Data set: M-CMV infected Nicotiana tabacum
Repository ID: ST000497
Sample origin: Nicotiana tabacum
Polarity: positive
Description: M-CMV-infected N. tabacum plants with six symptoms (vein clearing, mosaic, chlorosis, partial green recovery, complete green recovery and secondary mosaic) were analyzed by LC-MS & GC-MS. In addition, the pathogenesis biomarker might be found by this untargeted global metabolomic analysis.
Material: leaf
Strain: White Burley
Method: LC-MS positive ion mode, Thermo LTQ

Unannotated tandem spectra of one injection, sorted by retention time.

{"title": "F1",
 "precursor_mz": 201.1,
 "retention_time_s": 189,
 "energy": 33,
 "mz": [153.9,183.1,184.1],
 "intensity": [4,6,100]}

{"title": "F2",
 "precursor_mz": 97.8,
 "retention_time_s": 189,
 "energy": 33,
 "mz": [54.8,68.9,97.9],
 "intensity": [1,2,100]}

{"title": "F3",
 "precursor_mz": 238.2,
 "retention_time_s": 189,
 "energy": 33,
 "mz": [95.9,108.0,109.9,192.1,202.2,203.2,220.2,221.1],
 "intensity": [39,4,40,7,6,3,100,19]}

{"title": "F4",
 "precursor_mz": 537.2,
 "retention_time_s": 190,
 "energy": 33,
 "mz": [281.2,343.3,357.1,375.2,503.0,505.2,518.7,519.3,520.2],
 "intensity": [5,34,22,52,5,4,13,100,4]}

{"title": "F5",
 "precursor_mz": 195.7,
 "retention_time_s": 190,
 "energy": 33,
 "mz": [163.1,163.9,177.0,178.0,181.8],
 "intensity": [23,100,6,6,5]}

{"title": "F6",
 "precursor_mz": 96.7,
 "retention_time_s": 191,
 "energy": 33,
 "mz": [69.0,97.0],
 "intensity": [1,100]}

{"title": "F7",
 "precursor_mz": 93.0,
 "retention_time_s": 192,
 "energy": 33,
 "mz": [61.0,73.8,74.9,92.9],
 "intensity": [1,2,1,100]}

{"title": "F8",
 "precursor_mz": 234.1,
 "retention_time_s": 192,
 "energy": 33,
 "mz": [217.2],
 "intensity": [100]}

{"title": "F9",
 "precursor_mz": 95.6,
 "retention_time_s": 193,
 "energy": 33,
 "mz": [94.9,96.0],
 "intensity": [88,100]}

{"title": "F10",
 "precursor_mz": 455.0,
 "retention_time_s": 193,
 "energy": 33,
 "mz": [239.1],
 "intensity": [100]}

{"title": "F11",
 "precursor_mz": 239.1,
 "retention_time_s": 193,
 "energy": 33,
 "mz": [84.1,96.0,105.1,110.2,123.0,124.9,129.3,132.1,148.9,152.2,163.2,164.3,183.7,192.0,193.2,194.3,195.2,197.2,206.0,207.0,207.9,211.2,212.0,212.8,220.1,221.2,222.1,223.3],
 "intensity": [7,7,10,7,7,6,5,6,6,7,5,13,8,9,22,18,10,31,19,11,9,5,8,6,30,100,31,6]}

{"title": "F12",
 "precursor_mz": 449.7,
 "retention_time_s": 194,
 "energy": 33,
 "mz": [239.1,258.5,269.2,283.5,286.3,287.2,294.8,301.0,334.3,367.7,368.5,377.0,385.9,391.4,402.2,403.1,404.5,416.3,418.2,419.3,420.5,426.0,430.4,431.5,432.5,433.6,439.3,440.3],
 "intensity": [29,38,32,26,21,23,27,21,26,100,47,39,89,41,28,47,24,47,76,53,30,22,66,91,77,30,65,93]}

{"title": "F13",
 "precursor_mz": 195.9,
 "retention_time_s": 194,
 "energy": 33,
 "mz": [163.3,163.9,176.9,178.0,179.1,181.9],
 "intensity": [31,100,7,9,3,6]}

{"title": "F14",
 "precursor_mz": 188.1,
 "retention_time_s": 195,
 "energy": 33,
 "mz": [170.0],
 "intensity": [100]}

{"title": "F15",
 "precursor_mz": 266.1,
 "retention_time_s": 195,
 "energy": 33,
 "mz": [231.1],
 "intensity": [100]}

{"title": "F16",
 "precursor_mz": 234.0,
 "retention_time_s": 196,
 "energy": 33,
 "mz": [217.2],
 "intensity": [100]}

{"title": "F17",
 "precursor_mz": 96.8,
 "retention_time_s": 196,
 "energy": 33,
 "mz": [55.0,69.0,97.0],
 "intensity": [1,1,100]}

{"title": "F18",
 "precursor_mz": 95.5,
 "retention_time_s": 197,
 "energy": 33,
 "mz": [94.9,95.8],
 "intensity": [100,78]}

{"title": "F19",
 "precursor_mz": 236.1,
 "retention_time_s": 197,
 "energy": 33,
 "mz": [159.0,218.1,218.9],
 "intensity": [100,5,9]}

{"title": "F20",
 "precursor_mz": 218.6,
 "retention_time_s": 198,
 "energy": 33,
 "mz": [83.0,111.0,111.9,123.5,129.6,133.0,147.1,154.9,156.0,157.1,159.0,163.0,172.1,173.1,174.1,175.2,177.2,182.4,183.1,185.9,190.0,191.1,200.0,201.1,202.2,203.2],
 "intensity": [3,7,9,4,6,3,4,34,95,9,5,5,6,29,62,8,6,8,31,18,8,4,100,67,3,34]}

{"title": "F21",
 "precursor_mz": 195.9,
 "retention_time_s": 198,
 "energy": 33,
 "mz": [163.2,163.9,177.0,177.9,179.0,181.8],
 "intensity": [20,100,6,7,3,5]}

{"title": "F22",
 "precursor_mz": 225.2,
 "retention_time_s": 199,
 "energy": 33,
 "mz": [123.0,207.1],
 "intensity": [29,100]}

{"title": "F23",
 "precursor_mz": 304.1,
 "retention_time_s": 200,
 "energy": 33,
 "mz": [199.0,269.1,285.4,286.8],
 "intensity": [15,5,8,100]}

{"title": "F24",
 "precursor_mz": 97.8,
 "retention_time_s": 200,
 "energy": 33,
 "mz": [54.9,68.9,97.9],
 "intensity": [2,3,100]}

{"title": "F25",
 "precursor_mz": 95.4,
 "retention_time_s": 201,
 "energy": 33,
 "mz": [93.9],
 "intensity": [100]}

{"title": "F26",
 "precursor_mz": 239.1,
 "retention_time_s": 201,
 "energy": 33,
 "mz": [222.1],
 "intensity": [100]}

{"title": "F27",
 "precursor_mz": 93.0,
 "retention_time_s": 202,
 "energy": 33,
 "mz": [60.9,75.1,92.9],
 "intensity": [2,1,100]}

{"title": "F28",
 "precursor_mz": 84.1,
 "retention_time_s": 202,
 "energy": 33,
 "mz": [83.9],
 "intensity": [100]}

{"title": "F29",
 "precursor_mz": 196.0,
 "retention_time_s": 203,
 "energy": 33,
 "mz": [163.1,163.9,177.1,178.0,181.7],
 "intensity": [15,100,4,5,5]}

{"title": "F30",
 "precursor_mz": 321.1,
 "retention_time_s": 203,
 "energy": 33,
 "mz": [164.0,182.0,303.0],
 "intensity": [3,100,14]}

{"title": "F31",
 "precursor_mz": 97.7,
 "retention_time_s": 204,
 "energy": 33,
 "mz": [54.9,69.0,98.0],
 "intensity": [2,3,100]}

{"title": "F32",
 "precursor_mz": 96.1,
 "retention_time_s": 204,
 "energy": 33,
 "mz": [94.9,95.9],
 "intensity": [56,100]}

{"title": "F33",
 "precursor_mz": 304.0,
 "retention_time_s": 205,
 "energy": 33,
 "mz": [198.9,285.4,286.3,286.9],
 "intensity": [21,11,21,100]}

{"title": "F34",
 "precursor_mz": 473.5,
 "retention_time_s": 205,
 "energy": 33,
 "mz": [163.1,164.1,375.3],
 "intensity": [100,7,5]}

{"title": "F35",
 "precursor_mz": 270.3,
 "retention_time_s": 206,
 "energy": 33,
 "mz": [83.9,251.4,252.0],
 "intensity": [100,14,57]}

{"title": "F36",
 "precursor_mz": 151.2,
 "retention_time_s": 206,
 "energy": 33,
 "mz": [123.0,124.1,151.1],
 "intensity": [100,40,25]}

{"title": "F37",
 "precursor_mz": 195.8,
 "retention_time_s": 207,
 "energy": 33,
 "mz": [163.1,163.9,177.1,178.1],
 "intensity": [19,100,6,6]}

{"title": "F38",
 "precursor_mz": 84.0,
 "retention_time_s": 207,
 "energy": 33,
 "mz": [82.8,83.8],
 "intensity": [3,100]}

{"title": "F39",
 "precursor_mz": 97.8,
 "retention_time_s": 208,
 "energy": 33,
 "mz": [55.0,68.9,69.9,97.9],
 "intensity": [1,2,1,100]}

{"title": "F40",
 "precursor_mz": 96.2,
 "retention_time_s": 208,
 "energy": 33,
 "mz": [94.9,95.9],
 "intensity": [60,100]}

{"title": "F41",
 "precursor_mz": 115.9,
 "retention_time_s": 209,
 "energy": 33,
 "mz": [69.9,83.8,96.8,98.0,116.0],
 "intensity": [8,100,14,5,94]}

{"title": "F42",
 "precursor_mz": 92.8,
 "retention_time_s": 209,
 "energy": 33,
 "mz": [74.9,93.0],
 "intensity": [1,100]}

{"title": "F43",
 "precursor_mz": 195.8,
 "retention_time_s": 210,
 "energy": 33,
 "mz": [163.1,163.9,177.0,178.0,181.9],
 "intensity": [22,100,6,6,4]}

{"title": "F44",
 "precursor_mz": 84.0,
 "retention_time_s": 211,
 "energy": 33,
 "mz": [83.1,83.9],
 "intensity": [5,100]}

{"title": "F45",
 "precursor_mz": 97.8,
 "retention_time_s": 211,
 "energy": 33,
 "mz": [69.0,97.9],
 "intensity": [2,100]}

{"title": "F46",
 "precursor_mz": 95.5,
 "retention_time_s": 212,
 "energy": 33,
 "mz": [94.8,95.9],
 "intensity": [99,100]}

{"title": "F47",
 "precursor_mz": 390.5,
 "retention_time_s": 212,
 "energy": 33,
 "mz": [313.3,314.4,315.3,325.3,326.3,327.4,343.3,344.3,371.3,372.3,373.3],
 "intensity": [100,40,6,40,24,8,14,12,75,55,15]}

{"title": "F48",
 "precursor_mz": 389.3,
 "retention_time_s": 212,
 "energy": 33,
 "mz": [312.3,313.3,314.3,325.2,326.3,343.4,344.5,370.4,371.4,372.4],
 "intensity": [9,100,29,49,20,17,8,7,80,36]}

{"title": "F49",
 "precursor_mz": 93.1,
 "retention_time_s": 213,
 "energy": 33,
 "mz": [60.9,74.9,90.8,92.9],
 "intensity": [3,2,2,100]}

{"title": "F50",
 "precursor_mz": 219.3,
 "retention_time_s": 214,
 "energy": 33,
 "mz": [69.9,88.0,101.9,105.9,174.2,200.2,201.2],
 "intensity": [5,20,16,20,5,100,15]}

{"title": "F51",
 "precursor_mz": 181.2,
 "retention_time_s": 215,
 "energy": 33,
 "mz": [133.0,134.0,135.0,136.1,162.1],
 "intensity": [50,100,36,4,4]}
